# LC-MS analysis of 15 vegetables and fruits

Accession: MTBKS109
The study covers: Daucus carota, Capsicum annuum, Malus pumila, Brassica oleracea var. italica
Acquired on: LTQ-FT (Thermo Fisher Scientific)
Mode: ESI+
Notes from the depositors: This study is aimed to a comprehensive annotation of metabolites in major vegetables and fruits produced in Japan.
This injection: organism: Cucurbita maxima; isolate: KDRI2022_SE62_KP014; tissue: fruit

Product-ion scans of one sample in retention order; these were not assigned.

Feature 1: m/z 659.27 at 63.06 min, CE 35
mz = { 263.23, 268.96, 297.13, 328.47, 345.04, 365.17, 367.03, 377.00, 408.92, 414.17, 460.36, 464.01, 476.00, 482.45, 490.30, 502.36, 504.00, 508.23, 526.18, 536.08, 541.20, 581.34, 583.14, 609.24, 613.11, 615.21, 620.85, 623.37, 627.17, 627.88, 641.06, 641.67, 644.07, 659.62 };
intensity = { 28, 46, 40, 31, 18, 16, 12, 17, 13, 18, 34, 10, 149, 21, 24, 13, 66, 498, 129, 30, 11, 19, 99, 125, 61, 142, 24, 62, 999, 24, 633, 20, 26, 19 };

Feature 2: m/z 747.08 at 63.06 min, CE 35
mz = { 297.03, 311.00, 427.40, 462.43, 471.74, 517.60, 519.59, 535.34, 539.39, 563.34, 566.27, 584.44, 585.58, 613.62, 615.17, 623.38, 657.40, 697.70, 703.44, 710.60, 713.91, 719.91, 727.84, 728.60, 729.51, 738.32 };
intensity = { 46, 90, 189, 59, 81, 64, 270, 29, 99, 59, 128, 999, 238, 136, 171, 29, 182, 119, 218, 156, 55, 87, 229, 63, 139, 168 };

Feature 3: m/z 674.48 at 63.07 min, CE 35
mz = { 213.08, 227.14, 330.14, 459.06, 498.45, 527.42, 542.06, 561.43, 577.07, 587.97, 595.99, 598.35, 601.88, 603.19, 606.71, 618.69, 624.65, 628.18, 641.28, 642.35, 647.40, 654.25, 655.36, 656.04, 666.77 };
intensity = { 115, 232, 79, 115, 160, 320, 199, 432, 221, 477, 179, 549, 79, 269, 229, 160, 620, 115, 142, 260, 372, 345, 205, 999, 206 };

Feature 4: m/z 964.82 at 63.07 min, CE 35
mz = { 659.17, 690.01, 802.42, 817.29, 833.13, 838.74, 856.22, 910.24, 927.84, 946.35 };
intensity = { 552, 243, 390, 514, 294, 152, 593, 361, 999, 806 };

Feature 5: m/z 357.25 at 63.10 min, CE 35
mz = { 148.80, 174.97, 196.98, 199.00, 245.29, 259.32, 263.16, 265.05, 269.12, 281.15, 311.40, 315.93, 321.27, 335.24, 339.31, 340.58 };
intensity = { 11, 10, 24, 12, 52, 14, 23, 11, 28, 11, 19, 31, 104, 12, 999, 10 };

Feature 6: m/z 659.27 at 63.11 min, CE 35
mz = { 211.13, 296.92, 306.32, 328.30, 346.32, 395.69, 397.09, 443.28, 463.77, 464.38, 473.47, 476.26, 481.60, 482.35, 490.89, 493.85, 504.05, 508.16, 511.13, 525.20, 526.04, 536.27, 571.27, 579.40, 583.08, 585.10, 608.34, 609.17, 613.09, 615.10, 623.14, 627.06, 627.68, 641.14, 641.81 };
intensity = { 11, 12, 29, 19, 13, 19, 28, 12, 28, 49, 20, 280, 66, 47, 13, 47, 37, 639, 12, 57, 161, 32, 28, 16, 193, 11, 12, 20, 113, 385, 106, 999, 35, 574, 32 };

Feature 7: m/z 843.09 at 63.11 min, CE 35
mz = { 292.99, 449.89, 648.80, 677.25, 701.67, 728.16, 745.33, 777.41, 788.28, 798.40, 807.49, 811.47, 823.51, 824.76 };
intensity = { 391, 122, 313, 420, 190, 204, 167, 999, 133, 122, 273, 574, 423, 498 };

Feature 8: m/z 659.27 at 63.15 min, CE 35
mz = { 228.89, 298.86, 311.18, 313.13, 323.41, 328.95, 356.92, 398.85, 453.23, 456.21, 463.54, 476.09, 480.27, 480.87, 482.09, 490.89, 491.98, 504.06, 508.20, 526.01, 536.42, 554.38, 563.13, 571.50, 573.03, 583.05, 586.93, 591.64, 598.29, 609.46, 615.24, 623.18, 626.62, 627.26, 630.37, 641.26 };
intensity = { 18, 27, 18, 33, 25, 95, 50, 20, 18, 22, 25, 353, 30, 30, 56, 45, 24, 39, 877, 164, 88, 32, 27, 33, 66, 219, 35, 21, 20, 131, 202, 20, 296, 922, 26, 999 };

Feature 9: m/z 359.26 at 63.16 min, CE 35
mz = { 141.00, 149.17, 151.37, 177.28, 180.06, 213.04, 219.20, 220.67, 229.12, 231.25, 239.24, 245.07, 247.22, 251.37, 256.23, 265.05, 267.24, 271.05, 274.10, 275.04, 303.08, 309.22, 310.13, 313.27, 314.12, 317.05, 318.11, 323.11, 335.91, 339.00, 341.11, 342.21, 349.94 };
intensity = { 12, 17, 17, 20, 11, 14, 12, 19, 23, 21, 10, 14, 43, 55, 15, 19, 12, 15, 11, 45, 14, 14, 22, 19, 15, 16, 25, 110, 13, 22, 999, 36, 13 };

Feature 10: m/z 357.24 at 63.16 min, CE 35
mz = { 109.01, 198.96, 208.91, 211.17, 245.20, 263.22, 269.21, 283.11, 298.11, 303.22, 315.67, 321.19, 339.20, 347.67 };
intensity = { 16, 11, 14, 13, 16, 35, 13, 20, 14, 14, 34, 93, 999, 22 };

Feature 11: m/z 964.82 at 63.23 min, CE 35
mz = { 597.21, 784.01, 785.64, 928.29 };
intensity = { 277, 322, 250, 999 };

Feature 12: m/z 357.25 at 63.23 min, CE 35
mz = { 136.89, 165.08, 183.14, 239.21, 245.36, 259.16, 259.91, 263.23, 269.28, 303.02, 315.79, 321.17, 329.45, 339.18, 339.80, 348.47 };
intensity = { 16, 12, 14, 16, 12, 13, 14, 20, 12, 13, 35, 127, 20, 999, 19, 16 };

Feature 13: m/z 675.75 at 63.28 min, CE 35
mz = { 205.22, 227.45, 270.95, 277.20, 303.07, 331.12, 390.05, 419.38, 427.23, 444.27, 447.93, 470.23, 474.26, 480.27, 499.46, 506.19, 514.29, 522.13, 528.32, 539.00, 552.09, 564.89, 594.52, 598.29, 599.29, 621.84, 627.39, 631.10, 638.87, 639.92, 642.12, 643.19, 645.93, 657.26, 657.92, 658.68 };
intensity = { 216, 93, 76, 82, 65, 70, 187, 137, 199, 93, 299, 77, 110, 82, 271, 59, 449, 199, 82, 260, 359, 210, 335, 288, 221, 59, 93, 143, 98, 182, 54, 565, 71, 999, 233, 177 };

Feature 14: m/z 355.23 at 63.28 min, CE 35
mz = { 117.06, 122.97, 124.92, 142.98, 159.10, 161.16, 162.94, 165.00, 174.87, 179.11, 197.12, 209.07, 211.04, 225.08, 227.07, 235.14, 239.19, 243.39, 261.33, 263.69, 265.14, 266.80, 269.24, 274.32, 294.98, 297.18, 310.13, 313.83, 319.11, 321.07, 323.26, 327.23, 331.56, 332.51, 337.18, 337.82 };
intensity = { 12, 14, 17, 14, 14, 13, 15, 11, 13, 11, 14, 24, 17, 15, 11, 15, 14, 15, 12, 13, 16, 39, 26, 11, 32, 27, 11, 247, 30, 13, 11, 31, 54, 12, 999, 15 };

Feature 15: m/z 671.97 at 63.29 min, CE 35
mz = { 259.32, 261.20, 303.25, 323.14, 347.07, 351.13, 367.25, 376.10, 389.08, 397.36, 399.54, 418.54, 423.12, 438.55, 450.86, 456.70, 491.42, 567.37, 569.41, 572.99, 582.11, 597.32, 605.20, 607.58, 608.20, 611.69, 613.47, 614.41, 629.23, 630.52, 639.47, 653.61, 654.65, 672.29 };
intensity = { 132, 369, 144, 147, 144, 106, 437, 107, 384, 144, 380, 169, 765, 329, 505, 107, 221, 144, 394, 281, 169, 770, 231, 508, 231, 344, 220, 357, 517, 257, 941, 999, 709, 914 };

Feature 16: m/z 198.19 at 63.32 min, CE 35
mz = { 66.92, 68.85, 70.89, 71.94, 78.95, 80.83, 82.82, 84.88, 85.94, 92.91, 94.94, 96.21, 96.84, 98.82, 99.99, 107.00, 108.92, 110.05, 110.94, 114.00, 120.95, 122.92, 124.28, 125.10, 127.98, 135.08, 137.05, 138.05, 138.95, 141.92, 151.96, 153.96, 156.14, 162.94, 180.06, 181.10 };
intensity = { 200, 489, 172, 170, 340, 479, 990, 117, 273, 425, 451, 105, 999, 50, 391, 682, 88, 75, 326, 245, 567, 113, 85, 135, 358, 132, 55, 70, 112, 88, 78, 85, 135, 176, 259, 153 };

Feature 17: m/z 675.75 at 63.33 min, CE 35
mz = { 222.03, 384.98, 403.33, 406.18, 437.10, 463.41, 475.33, 513.46, 532.38, 534.65, 537.11, 540.79, 543.20, 552.15, 612.24, 629.28, 639.09, 643.01, 655.72, 657.16, 658.25, 675.64 };
intensity = { 193, 349, 62, 485, 258, 90, 130, 263, 147, 102, 199, 82, 362, 102, 350, 127, 999, 617, 140, 801, 128, 94 };

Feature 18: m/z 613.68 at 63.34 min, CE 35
mz = { 218.92, 224.88, 254.85, 269.10, 285.24, 344.17, 351.30, 365.57, 381.33, 399.01, 413.17, 418.90, 424.92, 448.70, 451.08, 471.32, 475.81, 489.79, 509.22, 515.47, 523.39, 551.38, 552.81, 555.68, 557.85, 561.90, 567.04, 569.11, 581.09, 595.23, 596.12, 605.21 };
intensity = { 173, 325, 235, 161, 107, 134, 87, 180, 189, 245, 500, 272, 299, 207, 225, 152, 143, 225, 245, 124, 107, 380, 192, 732, 712, 101, 143, 188, 436, 999, 547, 381 };

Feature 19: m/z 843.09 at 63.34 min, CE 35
mz = { 394.86, 401.32, 431.10, 468.38, 631.31, 644.97, 656.82, 714.96, 739.30, 806.85, 814.74, 825.37, 826.46 };
intensity = { 120, 870, 375, 247, 562, 196, 660, 408, 627, 999, 193, 905, 395 };

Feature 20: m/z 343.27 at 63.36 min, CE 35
mz = { 150.97, 247.24, 307.25, 325.19 };
intensity = { 10, 17, 45, 999 };

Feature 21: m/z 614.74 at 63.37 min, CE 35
mz = { 204.52, 227.15, 257.10, 323.28, 325.13, 326.26, 341.30, 361.41, 367.83, 398.35, 407.93, 409.18, 411.86, 419.35, 425.17, 433.00, 483.40, 488.42, 494.42, 506.74, 515.43, 524.38, 527.45, 537.54, 569.12, 571.44, 576.14, 579.03, 585.87, 591.23, 595.74, 596.44, 597.21, 605.12 };
intensity = { 147, 380, 267, 342, 448, 244, 136, 136, 234, 114, 277, 298, 104, 211, 450, 320, 156, 103, 190, 194, 190, 350, 148, 147, 241, 796, 242, 399, 403, 448, 558, 773, 999, 319 };

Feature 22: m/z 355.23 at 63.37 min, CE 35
mz = { 131.00, 132.88, 156.90, 173.11, 196.99, 202.95, 205.04, 212.81, 215.28, 223.24, 224.92, 227.24, 239.08, 241.27, 243.14, 253.25, 255.16, 261.31, 266.99, 293.28, 295.31, 297.36, 301.31, 309.09, 311.22, 313.77, 319.31, 327.28, 331.45, 337.26, 346.17 };
intensity = { 17, 30, 12, 11, 16, 15, 23, 22, 11, 15, 28, 20, 26, 14, 55, 12, 14, 26, 36, 18, 20, 22, 11, 23, 13, 395, 47, 27, 55, 999, 15 };

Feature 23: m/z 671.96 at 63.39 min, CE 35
mz = { 296.21, 329.40, 339.26, 367.52, 409.26, 445.63, 451.49, 473.81, 481.00, 499.28, 509.71, 527.54, 541.12, 542.03, 572.96, 581.24, 582.46, 597.02, 598.42, 607.35, 613.27, 618.39, 635.41, 636.32, 639.24, 640.38, 642.21, 643.28, 644.43, 651.92, 653.10, 654.06, 654.95, 655.84 };
intensity = { 224, 191, 386, 199, 152, 194, 250, 57, 76, 87, 211, 98, 134, 354, 45, 193, 263, 63, 310, 81, 87, 88, 232, 236, 157, 110, 81, 57, 93, 215, 610, 93, 398, 999 };

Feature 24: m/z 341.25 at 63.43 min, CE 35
mz = { 149.10, 247.21, 307.22, 325.21 };
intensity = { 12, 13, 31, 999 };

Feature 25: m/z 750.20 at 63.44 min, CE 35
mz = { 299.31, 336.46, 401.19, 411.43, 425.14, 454.21, 473.10, 485.07, 525.47, 587.98, 665.23, 668.73, 670.00, 683.15, 688.41, 703.56, 731.84, 732.47 };
intensity = { 641, 613, 351, 400, 420, 495, 860, 999, 255, 379, 578, 549, 254, 335, 782, 801, 217, 375 };

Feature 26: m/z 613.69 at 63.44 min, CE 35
mz = { 270.68, 290.92, 294.99, 309.47, 323.44, 325.31, 347.34, 355.45, 357.21, 363.52, 365.32, 369.33, 396.20, 423.07, 447.16, 466.88, 484.19, 485.52, 490.99, 498.92, 508.28, 517.84, 523.34, 534.33, 539.58, 553.05, 567.49, 568.51, 577.94, 582.47, 595.30, 596.29, 605.62 };
intensity = { 533, 195, 588, 308, 161, 194, 136, 152, 167, 202, 78, 176, 177, 136, 210, 192, 168, 359, 194, 186, 103, 612, 574, 62, 336, 119, 670, 186, 999, 204, 891, 143, 865 };

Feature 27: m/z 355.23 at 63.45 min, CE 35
mz = { 120.91, 132.89, 142.80, 144.98, 149.07, 156.86, 161.19, 169.15, 173.14, 179.20, 180.77, 205.25, 208.84, 225.26, 238.94, 243.19, 261.27, 267.08, 276.97, 295.18, 296.99, 300.94, 310.29, 313.77, 319.18, 327.32, 337.20, 338.34 };
intensity = { 10, 14, 12, 11, 17, 14, 14, 11, 11, 11, 13, 10, 11, 15, 15, 34, 33, 34, 10, 17, 27, 13, 13, 260, 47, 43, 999, 10 };

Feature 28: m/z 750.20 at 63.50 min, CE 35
mz = { 296.29, 345.09, 366.80, 382.98, 392.18, 395.37, 428.21, 465.07, 504.99, 523.20, 539.17, 540.94, 565.41, 617.87, 620.45, 632.34, 661.71, 667.50, 690.26, 695.50, 713.54, 731.40, 732.38 };
intensity = { 307, 911, 371, 338, 232, 270, 327, 935, 512, 692, 230, 551, 310, 770, 988, 331, 330, 804, 814, 568, 470, 999, 450 };

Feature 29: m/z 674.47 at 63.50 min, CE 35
mz = { 197.93, 287.07, 303.02, 357.56, 439.05, 483.21, 504.92, 525.95, 555.86, 563.03, 581.18, 590.44, 593.47, 610.36, 613.23, 614.75, 628.08, 629.51, 639.51, 642.16, 647.38, 656.24, 657.44 };
intensity = { 266, 573, 242, 377, 192, 142, 143, 130, 380, 217, 167, 205, 575, 367, 230, 367, 433, 329, 329, 542, 155, 999, 421 };

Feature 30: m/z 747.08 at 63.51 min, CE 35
mz = { 215.18, 285.09, 323.18, 443.30, 453.33, 488.19, 499.38, 501.12, 521.03, 530.28, 535.95, 548.60, 566.40, 569.76, 581.03, 584.39, 585.40, 630.37, 633.56, 637.24, 658.19, 661.24, 686.41, 701.11, 711.19, 713.97, 728.56, 729.25 };
intensity = { 107, 42, 150, 36, 80, 62, 39, 39, 36, 36, 53, 111, 409, 178, 39, 999, 537, 39, 36, 54, 428, 160, 54, 96, 89, 62, 103, 434 };

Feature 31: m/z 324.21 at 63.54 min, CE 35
mz = { 211.98, 268.10, 306.07 };
intensity = { 29, 999, 13 };

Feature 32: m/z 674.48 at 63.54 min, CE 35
mz = { 285.15, 372.59, 458.59, 488.73, 510.38, 571.68, 579.46, 590.99, 633.32, 642.10, 643.98, 645.97, 656.36, 657.10, 660.83 };
intensity = { 140, 222, 330, 434, 139, 316, 262, 86, 196, 408, 101, 533, 999, 352, 127 };

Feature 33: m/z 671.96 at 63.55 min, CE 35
mz = { 370.46, 371.26, 387.11, 405.54, 431.02, 433.44, 434.39, 444.16, 459.99, 474.21, 475.71, 491.57, 508.86, 535.70, 536.51, 541.23, 544.85, 574.38, 578.10, 597.29, 610.42, 611.23, 613.40, 617.63, 621.17, 625.62, 635.98, 637.33, 639.06, 650.86, 653.01, 654.69, 655.56 };
intensity = { 112, 282, 119, 169, 182, 67, 156, 691, 67, 274, 182, 152, 445, 335, 106, 120, 241, 80, 240, 305, 501, 118, 282, 215, 171, 378, 390, 125, 133, 441, 999, 74, 67 };

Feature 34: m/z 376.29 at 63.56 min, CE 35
mz = { 110.99, 116.88, 124.91, 135.08, 137.09, 141.10, 149.11, 151.03, 154.67, 162.96, 166.94, 184.03, 194.99, 203.03, 229.13, 230.98, 235.02, 271.29, 273.13, 285.16, 294.94, 299.01, 309.05, 313.19, 319.19, 327.11, 334.83, 339.76, 340.64, 341.25, 345.05, 346.24, 347.31, 352.23, 358.17, 359.11 };
intensity = { 55, 50, 43, 107, 64, 88, 74, 77, 43, 47, 47, 68, 79, 113, 76, 105, 50, 102, 112, 65, 83, 265, 153, 239, 79, 527, 181, 164, 473, 404, 150, 64, 137, 50, 999, 577 };

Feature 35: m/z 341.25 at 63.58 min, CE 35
mz = { 106.94, 108.99, 120.94, 123.03, 134.99, 146.84, 160.97, 168.98, 172.96, 179.09, 183.13, 189.10, 191.09, 202.99, 225.22, 231.10, 247.23, 262.99, 283.06, 295.16, 299.07, 305.11, 323.27, 341.00 };
intensity = { 23, 36, 29, 10, 35, 33, 16, 11, 10, 21, 13, 16, 11, 11, 13, 11, 59, 16, 22, 12, 24, 22, 999, 17 };

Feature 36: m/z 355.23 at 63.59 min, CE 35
mz = { 149.05, 161.08, 209.13, 245.18, 263.27, 265.20, 283.19, 297.16, 303.23, 310.65, 311.27, 315.59, 321.35, 339.27 };
intensity = { 13, 10, 12, 67, 16, 16, 12, 35, 24, 12, 18, 45, 122, 999 };

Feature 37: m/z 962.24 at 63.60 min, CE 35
mz = { 631.64, 753.06, 767.12, 822.98, 925.34, 930.29, 943.67 };
intensity = { 243, 722, 499, 424, 999, 283, 364 };

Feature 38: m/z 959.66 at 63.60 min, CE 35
mz = { 523.25, 644.85, 880.82, 915.44, 923.13, 941.51, 942.76 };
intensity = { 523, 174, 999, 462, 460, 305, 791 };

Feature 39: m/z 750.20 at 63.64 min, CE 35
mz = { 286.27, 335.52, 364.05, 413.00, 443.22, 473.20, 481.26, 482.26, 500.97, 541.15, 564.98, 569.47, 570.37, 580.84, 587.41, 601.92, 603.85, 659.25, 668.68, 714.31, 731.39, 740.15 };
intensity = { 359, 113, 190, 244, 80, 384, 242, 190, 257, 114, 97, 89, 97, 97, 403, 139, 114, 219, 403, 63, 437, 999 };

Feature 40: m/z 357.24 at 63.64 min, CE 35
mz = { 189.05, 209.07, 245.23, 253.03, 263.31, 268.82, 297.12, 311.05, 315.74, 321.22, 339.18 };
intensity = { 15, 25, 24, 16, 12, 12, 21, 13, 31, 90, 999 };
